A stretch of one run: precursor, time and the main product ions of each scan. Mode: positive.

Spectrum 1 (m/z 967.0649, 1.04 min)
132.9865 ... 67
203.0595 ... 94
441.0486 ... 89
574.1693 ... 75
702.0128 ... 105
785.6829 ... 71
835.9807 ... 68
877.7806 ... 73
883.1777 ... 93
918.2133 ... 78
922.0118 ... 999
922.0823 ... 94
923.0156 ... 248
923.3465 ... 65

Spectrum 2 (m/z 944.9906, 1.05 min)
211.0277 ... 251
211.0565 ... 398
212.0945 ... 282
303.1176 ... 282
396.7938 ... 405
399.1891 ... 294
636.9626 ... 251
647.8959 ... 294
704.1791 ... 294
764.0642 ... 294
807.4563 ... 307
809.0047 ... 245
822.6597 ... 386
944.9903 ... 999

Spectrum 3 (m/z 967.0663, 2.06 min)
100.0196 ... 127
251.1516 ... 102
473.7228 ... 87
652.8941 ... 84
684.7498 ... 118
721.3254 ... 113
787.4052 ... 98
804.3916 ... 89
918.8997 ... 107
922.0117 ... 999
922.1169 ... 91
922.2101 ... 91
922.6757 ... 145
923.0187 ... 300

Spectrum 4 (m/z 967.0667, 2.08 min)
259.1176 ... 109
270.1208 ... 93
430.2487 ... 95
500.8959 ... 129
554.6935 ... 106
636.8669 ... 97
662.0637 ... 104
690.8492 ... 165
809.3040 ... 129
830.9743 ... 113
886.5655 ... 138
922.0067 ... 999
923.0217 ... 399
923.1769 ... 106

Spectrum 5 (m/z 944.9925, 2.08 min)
353.2697 ... 386
365.1063 ... 345
413.2630 ... 296
418.7404 ... 379
497.0018 ... 352
517.4875 ... 331
580.7706 ... 331
617.9468 ... 289
629.1001 ... 372
648.6851 ... 476
662.8516 ... 413
683.8397 ... 317
814.0045 ... 282
945.0034 ... 999

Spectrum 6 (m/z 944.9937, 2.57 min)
56.9405 ... 267
273.1647 ... 329
292.1918 ... 335
555.0874 ... 273
610.8571 ... 366
619.1685 ... 273
620.0988 ... 298
697.1970 ... 285
747.9357 ... 273
761.5007 ... 379
808.7507 ... 335
866.8257 ... 279
913.0048 ... 434
944.9929 ... 999

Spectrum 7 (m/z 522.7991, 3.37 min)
86.1047 ... 329
102.0628 ... 211
120.0888 ... 365
159.0791 ... 204
185.1671 ... 999
197.1280 ... 300
213.1607 ... 207
215.1384 ... 204
229.1124 ... 247
244.1680 ... 356
245.0749 ... 216
258.1139 ... 223
267.1420 ... 202
277.1178 ... 219

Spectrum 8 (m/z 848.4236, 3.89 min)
203.1105 ... 250
279.1328 ... 307
280.1339 ... 268
328.1765 ... 280
490.2580 ... 235
542.2753 ... 409
543.2733 ... 394
556.3101 ... 286
617.2899 ... 217
729.4098 ... 214
811.3809 ... 220
845.4876 ... 250
846.4685 ... 999
846.8994 ... 232

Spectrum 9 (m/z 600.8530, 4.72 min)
159.0803 ... 371
244.0951 ... 999
278.1581 ... 274
311.1729 ... 701
315.1295 ... 224
329.1816 ... 649
355.2288 ... 274
357.1780 ... 535
391.2344 ... 317
400.2177 ... 255
428.2130 ... 362
541.2928 ... 302
547.3208 ... 503
548.3337 ... 384

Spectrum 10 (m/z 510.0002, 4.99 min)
87.0632 ... 141
133.0988 ... 145
171.1126 ... 178
200.1103 ... 240
254.1280 ... 141
293.1303 ... 154
355.2675 ... 332
356.2676 ... 407
374.2788 ... 151
376.3125 ... 178
413.2666 ... 999
414.2698 ... 432
415.2705 ... 174
507.2982 ... 321

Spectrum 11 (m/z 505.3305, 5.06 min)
100.1190 ... 212
113.0723 ... 244
121.1098 ... 264
169.1111 ... 223
187.1507 ... 203
191.0567 ... 200
269.0927 ... 203
307.0408 ... 200
319.2036 ... 200
338.0882 ... 238
369.1856 ... 200
413.2792 ... 212
463.1136 ... 238
505.3328 ... 999

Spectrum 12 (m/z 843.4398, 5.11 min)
187.0719 ... 102
201.1242 ... 166
237.1238 ... 104
327.0935 ... 105
399.3399 ... 112
405.1526 ... 110
414.2026 ... 105
431.2747 ... 999
432.2759 ... 483
433.2817 ... 228
627.2769 ... 112
706.9036 ... 104
740.4517 ... 142
743.2672 ... 108

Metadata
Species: Mus musculus
MS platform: maXis
This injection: genotype: specific pathogen free; extract: methanol-water (1:1); sex: female; method: extraction methanol-water (1:1); C18 positive ESI; health: healthy
Title: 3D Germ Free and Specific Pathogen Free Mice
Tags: mouse
